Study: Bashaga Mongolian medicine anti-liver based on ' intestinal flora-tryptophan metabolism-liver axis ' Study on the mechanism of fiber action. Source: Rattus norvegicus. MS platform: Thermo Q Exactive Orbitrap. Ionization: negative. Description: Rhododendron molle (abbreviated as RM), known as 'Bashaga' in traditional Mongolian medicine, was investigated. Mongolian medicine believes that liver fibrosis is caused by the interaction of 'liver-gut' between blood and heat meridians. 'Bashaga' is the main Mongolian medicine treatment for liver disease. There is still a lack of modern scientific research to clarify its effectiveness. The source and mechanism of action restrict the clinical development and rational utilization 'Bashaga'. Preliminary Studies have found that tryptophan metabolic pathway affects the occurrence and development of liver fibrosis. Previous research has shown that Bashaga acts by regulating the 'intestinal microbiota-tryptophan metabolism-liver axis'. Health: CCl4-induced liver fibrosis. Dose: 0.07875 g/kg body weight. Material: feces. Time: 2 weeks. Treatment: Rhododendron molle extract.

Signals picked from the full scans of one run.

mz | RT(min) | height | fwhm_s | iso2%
519.1564 | 1.77 | 5.1e4 | 11 | -
209.0661 | 1.77 | 5.1e4 | 15 | -
174.0764 | 1.77 | 5.1e4 | 15 | -
201.0874 | 1.77 | 4.9e4 | 15 | -
167.0011 | 1.77 | 4.9e4 | 11 | -
323.0308 | 1.77 | 4.5e4 | 6 | -
313.1408 | 1.77 | 4.4e4 | 9 | -
301.9842 | 1.77 | 3.9e4 | 11 | -
250.0502 | 1.77 | 3.9e4 | 9 | -
473.1512 | 1.77 | 3.8e4 | 11 | -
225.0990 | 1.77 | 3.6e4 | 9 | -
219.0507 | 1.77 | 3.6e4 | 11 | -
228.0997 | 1.77 | 3.4e4 | 11 | -
206.1029 | 1.77 | 3.3e4 | 19 | -
260.0888 | 1.77 | 3.1e4 | 17 | -
262.0933 | 1.77 | 3.0e4 | 13 | -
232.0824 | 1.77 | 2.9e4 | 19 | -
176.0557 | 1.77 | 2.8e4 | 11 | -
218.0666 | 1.77 | 2.8e4 | 17 | -
536.1468 | 1.77 | 2.8e4 | 9 | -
245.1141 | 1.77 | 2.8e4 | 11 | -
278.1245 | 1.77 | 2.7e4 | 9 | -
289.1044 | 1.77 | 2.7e4 | 9 | -
306.1131 | 1.81 | 8.7e4 | 9 | -
251.0771 | 1.81 | 3.5e4 | 17 | -
146.9649 | 1.85 | 5.5e5 | 28 | -
206.9721 | 1.85 | 2.3e5 | 70 | -
168.8861 | 1.85 | 2.1e5 | 21 | -
216.8761 | 1.85 | 1.9e5 | 11 | -
186.8969 | 1.85 | 1.5e5 | 15 | -
170.8832 | 1.85 | 6.6e4 | 17 | -
188.8939 | 1.85 | 5.4e4 | 30 | -
338.1096 | 1.85 | 4.8e4 | 13 | -
212.8841 | 1.85 | 3.7e4 | 25 | -
191.9456 | 1.88 | 4.2e5 | 58 | -
195.9054 | 1.88 | 3.5e5 | 41 | -
224.9084 | 1.88 | 1.4e5 | 45 | -
150.9819 | 1.88 | 1.1e5 | 51 | -
195.9673 | 1.88 | 1.1e5 | 43 | -
213.9161 | 1.88 | 9.0e4 | 39 | -
129.9746 | 1.88 | 5.1e4 | 60 | -
138.0662 | 1.88 | 4.8e4 | 17 | -
215.8798 | 1.88 | 4.1e4 | 11 | -
161.8748 | 1.88 | 3.3e4 | 9 | -
321.9044 | 1.88 | 3.1e4 | 34 | -
170.8699 | 1.88 | 2.9e4 | 30 | -
204.9662 | 1.88 | 2.9e4 | 19 | -
170.9406 | 1.88 | 2.8e4 | 49 | -
221.9467 | 1.88 | 2.6e4 | 23 | -
218.8168 | 1.92 | 2.6e5 | 8 | -
220.8138 | 1.92 | 2.6e5 | 8 | -
157.9000 | 1.92 | 1.9e5 | 8 | -
218.8611 | 1.92 | 1.8e5 | 8 | -
207.9181 | 1.92 | 1.8e5 | 41 | -
176.8741 | 1.92 | 1.8e5 | 6 | -
220.8581 | 1.92 | 1.6e5 | 8 | -
163.9279 | 1.92 | 1.4e5 | 58 | -
155.8732 | 1.92 | 1.2e5 | 9 | -
245.8361 | 1.92 | 1.1e5 | 8 | -
247.8330 | 1.92 | 9.8e4 | 8 | -
200.8502 | 1.92 | 8.6e4 | 17 | -
192.9582 | 1.92 | 8.4e4 | 45 | -
222.8109 | 1.92 | 8.3e4 | 8 | -
237.8862 | 1.92 | 7.8e4 | 8 | -
239.8865 | 1.92 | 7.8e4 | 8 | -
228.8457 | 1.92 | 7.7e4 | 10 | -
142.9128 | 1.92 | 7.6e4 | 8 | -
193.8388 | 1.92 | 6.7e4 | 8 | -
186.9027 | 1.92 | 6.4e4 | 8 | -
230.8427 | 1.92 | 6.0e4 | 8 | -
182.9186 | 1.92 | 5.9e4 | 36 | -
178.8712 | 1.92 | 5.9e4 | 6 | -
272.8554 | 1.92 | 5.7e4 | 10 | -
183.8476 | 1.92 | 5.3e4 | 6 | -
191.8419 | 1.92 | 5.0e4 | 8 | -
202.8474 | 1.92 | 4.5e4 | 8 | -
308.8637 | 1.92 | 3.8e4 | 32 | -
126.8798 | 1.92 | 2.7e4 | 51 | -
241.8823 | 1.95 | 8.0e4 | 23 | -
197.8890 | 1.95 | 7.3e4 | 51 | -
104.9267 | 1.95 | 7.0e4 | 58 | -
222.8566 | 1.95 | 6.7e4 | 8 | -
105.0181 | 1.95 | 5.6e4 | 23 | -
246.8640 | 1.95 | 4.9e4 | 51 | -
193.9517 | 1.95 | 4.8e4 | 45 | -
148.8785 | 1.95 | 4.5e4 | 8 | -
245.9030 | 1.95 | 4.3e4 | 21 | -
280.8678 | 1.95 | 4.0e4 | 51 | -
227.8696 | 1.95 | 4.0e4 | 13 | -
229.8740 | 1.95 | 2.8e4 | 34 | -
288.9363 | 1.95 | 2.8e4 | 43 | -
165.9080 | 1.95 | 2.7e4 | 19 | -
187.8729 | 1.99 | 5.5e4 | 34 | -
197.9058 | 1.99 | 4.1e4 | 21 | -
307.8560 | 2.02 | 2.2e5 | 39 | -
320.8863 | 2.02 | 1.5e5 | 41 | -
179.9355 | 2.02 | 1.1e5 | 66 | -
187.9411 | 2.02 | 9.2e4 | 79 | -
198.9358 | 2.02 | 7.8e4 | 64 | -
189.8654 | 2.02 | 6.2e4 | 55 | -
